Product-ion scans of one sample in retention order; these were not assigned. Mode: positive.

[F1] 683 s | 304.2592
121.0957 = 16; 140.1098 = 20; 142.1182 = 20; 145.0962 = 20; 147.0750 = 23; 147.1123 = 16; 151.1070 = 14; 159.1131 = 20; 161.1270 = 16; 183.1118 = 15;
207.1348 = 20; 212.2335 = 100; 213.2359 = 14; 215.1245 = 18; 220.1276 = 33; 268.2603 = 24; 300.2664 = 17; 302.2657 = 26

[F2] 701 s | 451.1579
133.0807 = 13; 155.1023 = 15; 172.1285 = 16; 205.0485 = 11; 212.2336 = 100; 213.2365 = 12; 239.1458 = 13; 246.0876 = 8; 247.0956 = 18; 256.2611 = 23;
260.1052 = 11; 268.2965 = 8; 277.2146 = 8; 330.1721 = 11; 410.1298 = 14; 428.1414 = 7; 447.2780 = 8; 449.2020 = 8

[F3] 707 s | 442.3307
133.0800 = 22; 155.1022 = 47; 156.1337 = 60; 158.1488 = 30; 160.0560 = 27; 172.1289 = 19; 184.1658 = 53; 202.1759 = 21; 239.1460 = 20; 242.1707 = 17;
282.2760 = 22; 283.2617 = 21; 352.6777 = 100; 353.1806 = 49; 353.6769 = 30; 354.1780 = 17; 354.6775 = 17; 438.4677 = 25

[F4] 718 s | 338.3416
121.0966 = 74; 123.1113 = 48; 131.0793 = 34; 135.1121 = 68; 145.0957 = 40; 149.1276 = 94; 153.1237 = 36; 154.1179 = 75; 161.1282 = 50; 163.1436 = 51;
177.1591 = 49; 220.1268 = 100; 261.2200 = 70; 278.2464 = 51; 280.2611 = 62; 295.2734 = 55; 296.3298 = 34; 336.2501 = 35

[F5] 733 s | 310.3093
121.0964 = 58; 123.1121 = 13; 125.0905 = 26; 128.1018 = 19; 135.1119 = 75; 139.1064 = 28; 149.1278 = 56; 153.1226 = 20; 163.1437 = 33; 177.1599 = 14;
226.2495 = 13; 247.2032 = 41; 268.2986 = 100; 269.3016 = 22; 270.2775 = 14; 292.2981 = 20; 293.2829 = 18; 310.3100 = 27

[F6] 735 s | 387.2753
226.2499 = 5; 241.0199 = 6; 254.2821 = 3; 263.2353 = 3; 280.2625 = 5; 282.2779 = 5; 303.3038 = 6; 321.3153 = 9; 324.3254 = 4; 338.3413 = 32;
339.3450 = 9; 341.1980 = 4; 341.3055 = 9; 383.3714 = 14; 384.3769 = 3; 385.2562 = 3; 385.2932 = 100; 387.2715 = 4

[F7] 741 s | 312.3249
121.0963 = 14; 125.0905 = 8; 131.0802 = 6; 135.1114 = 13; 149.0910 = 8; 149.1277 = 11; 161.1277 = 7; 165.1225 = 7; 179.1389 = 7; 247.2029 = 34;
248.2061 = 6; 255.2302 = 13; 256.2615 = 19; 268.2988 = 15; 270.2770 = 12; 293.2092 = 7; 310.3088 = 8; 312.3252 = 100

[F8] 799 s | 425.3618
133.0806 = 10; 161.1019 = 17; 170.0070 = 14; 177.1072 = 17; 183.9977 = 10; 184.0220 = 15; 186.0175 = 9; 186.1810 = 47; 195.1176 = 12; 198.0387 = 10;
239.1464 = 16; 256.2610 = 81; 257.2645 = 17; 311.2922 = 16; 336.1984 = 24; 354.2095 = 11; 422.4350 = 9; 425.3611 = 100

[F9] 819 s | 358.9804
116.0479 = 100; 135.1107 = 14; 177.1214 = 17; 229.9697 = 19; 231.9690 = 15; 238.9585 = 14; 239.9667 = 42; 292.0723 = 16; 293.2114 = 19; 299.1830 = 24;
313.1974 = 29; 318.2404 = 34; 355.2817 = 52; 356.2486 = 14; 356.2871 = 36; 357.1898 = 31; 357.2257 = 31; 357.2625 = 99

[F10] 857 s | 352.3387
164.8679 = 42; 165.8682 = 16; 168.8627 = 17; 194.1108 = 21; 200.8525 = 21; 203.8606 = 15; 210.8772 = 11; 218.8642 = 12; 226.0703 = 12; 252.8709 = 16;
254.8664 = 100; 255.8674 = 20; 256.8653 = 13; 258.8614 = 24; 272.8777 = 37; 349.1828 = 99; 350.1856 = 20; 350.2318 = 18

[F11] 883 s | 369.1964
148.9276 = 66; 148.9810 = 67; 171.9451 = 66; 185.8887 = 79; 193.9569 = 60; 198.9037 = 55; 202.9549 = 77; 215.9745 = 54; 222.0227 = 55; 223.8657 = 72;
226.0498 = 60; 242.7965 = 60; 244.7911 = 62; 249.0879 = 75; 253.9955 = 100; 256.2601 = 73; 280.8110 = 55; 282.8661 = 57

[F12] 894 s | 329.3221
117.9313 = 48; 141.9514 = 58; 160.9617 = 49; 169.0132 = 50; 171.8607 = 56; 172.1287 = 86; 172.9836 = 50; 180.8431 = 48; 180.8765 = 49; 189.8618 = 66;
190.8346 = 100; 190.8697 = 49; 207.8263 = 47; 217.8035 = 66; 225.8403 = 71; 243.8470 = 50; 254.8644 = 62; 259.8516 = 52

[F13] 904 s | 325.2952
162.8275 = 23; 164.8253 = 20; 168.8624 = 21; 172.8569 = 100; 180.8391 = 29; 184.8591 = 19; 185.8883 = 25; 190.8339 = 36; 190.8696 = 42; 196.8802 = 26;
200.8663 = 20; 208.8455 = 25; 209.8295 = 19; 221.9115 = 26; 235.8344 = 25; 244.7948 = 20; 279.0892 = 27; 285.2953 = 20

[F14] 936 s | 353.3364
113.0727 = 69; 127.0899 = 66; 149.0153 = 70; 176.8904 = 65; 177.9132 = 52; 192.8641 = 60; 192.9569 = 54; 197.1697 = 62; 205.9057 = 56; 224.8293 = 53;
225.1575 = 50; 225.2000 = 54; 227.1977 = 63; 228.8708 = 50; 242.9383 = 52; 256.9130 = 54; 283.8689 = 100; 336.1943 = 66

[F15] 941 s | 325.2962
144.9301 = 22; 145.8558 = 19; 151.9195 = 24; 162.8296 = 20; 162.9178 = 19; 167.9112 = 31; 168.8620 = 26; 170.0218 = 18; 172.8577 = 100; 185.8880 = 19;
190.8684 = 20; 193.0947 = 20; 201.0468 = 24; 207.8292 = 26; 208.8784 = 27; 270.2801 = 22; 279.0918 = 84; 280.0958 = 42

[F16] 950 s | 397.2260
137.0898 = 54; 141.9677 = 79; 142.0016 = 50; 154.9285 = 45; 155.9821 = 50; 158.9929 = 46; 206.9313 = 51; 209.0262 = 47; 210.8593 = 79; 217.9978 = 47;
222.9648 = 56; 228.2302 = 54; 237.0792 = 71; 238.8264 = 66; 247.8893 = 62; 264.0545 = 69; 292.9947 = 52; 329.1755 = 100

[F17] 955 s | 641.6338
119.0336 = 17; 127.0873 = 15; 133.0445 = 38; 149.0400 = 33; 185.1690 = 23; 199.1828 = 17; 209.0039 = 14; 227.2156 = 17; 281.2637 = 18; 295.2795 = 16;
311.3112 = 100; 312.3146 = 27; 313.2910 = 25; 329.3225 = 61; 330.3260 = 18; 425.7754 = 16; 438.0393 = 14; 605.4302 = 21

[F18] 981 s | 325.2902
149.0182 = 14; 155.1015 = 9; 183.0979 = 9; 200.8659 = 9; 237.1093 = 9; 237.9926 = 9; 242.7976 = 27; 243.8040 = 10; 244.7968 = 12; 252.8697 = 8;
260.8108 = 13; 264.8720 = 12; 267.8333 = 9; 279.0920 = 100; 280.0960 = 11; 281.1150 = 11; 285.2776 = 28; 325.2892 = 21

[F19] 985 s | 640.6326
133.0433 = 4; 149.0392 = 6; 311.3108 = 23; 329.3199 = 15; 330.3251 = 9; 331.2973 = 5; 371.3161 = 9; 385.3311 = 3; 405.3211 = 6; 431.7766 = 4;
507.3189 = 8; 508.3199 = 9; 527.9411 = 3; 598.1406 = 3; 603.0768 = 3; 605.4312 = 15; 606.4340 = 9; 640.6342 = 100

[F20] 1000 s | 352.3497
127.0890 = 70; 141.0503 = 42; 141.1051 = 69; 170.0423 = 48; 172.8680 = 48; 175.1467 = 49; 185.9574 = 42; 208.8343 = 42; 208.8804 = 46; 224.0694 = 80;
225.0398 = 43; 225.2003 = 61; 227.1972 = 100; 239.0420 = 45; 254.8676 = 49; 256.2977 = 45; 281.8455 = 44; 292.0607 = 49

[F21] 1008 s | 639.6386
133.0440 = 3; 149.0392 = 2; 261.9594 = 2; 311.3102 = 8; 312.3144 = 2; 313.3080 = 2; 329.3229 = 8; 330.3240 = 3; 371.3149 = 3; 385.3337 = 2;
405.3199 = 2; 507.3209 = 3; 538.2350 = 2; 548.0139 = 2; 550.8813 = 2; 605.4314 = 6; 606.4319 = 5; 639.6332 = 100

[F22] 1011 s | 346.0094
151.0915 = 15; 172.1292 = 15; 174.9882 = 20; 225.0394 = 13; 227.1965 = 21; 233.1254 = 14; 239.2340 = 16; 258.0284 = 13; 270.9812 = 12; 276.8957 = 14;
277.8373 = 12; 277.8821 = 13; 282.2768 = 31; 303.8843 = 12; 313.2718 = 23; 325.2918 = 100; 326.2939 = 42; 343.1019 = 13

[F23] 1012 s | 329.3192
149.0174 = 83; 165.0168 = 43; 168.9124 = 39; 170.8611 = 51; 182.8368 = 41; 189.0878 = 57; 205.8504 = 42; 211.8223 = 66; 215.8665 = 49; 224.9420 = 61;
235.8911 = 40; 240.0196 = 41; 240.8276 = 41; 245.8062 = 46; 248.8549 = 43; 254.7973 = 41; 269.8215 = 43; 270.2780 = 100

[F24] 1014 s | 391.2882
130.0529 = 6; 149.0176 = 100; 154.0689 = 10; 167.0284 = 6; 175.8826 = 6; 193.0305 = 9; 208.8590 = 7; 261.0726 = 10; 261.8163 = 8; 263.8527 = 6;
271.0930 = 7; 272.8799 = 7; 282.0727 = 6; 307.1322 = 7; 308.8308 = 7; 309.1503 = 27; 311.1652 = 10; 377.3491 = 6

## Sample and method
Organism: Aspergillus oryzae
MS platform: impact II
Medium: AF6
Strain: RIB40
Project: Aspergillus oryzae RIB40 in different media
Keywords: Aspergillus oryzae RIB40, Aspergillus
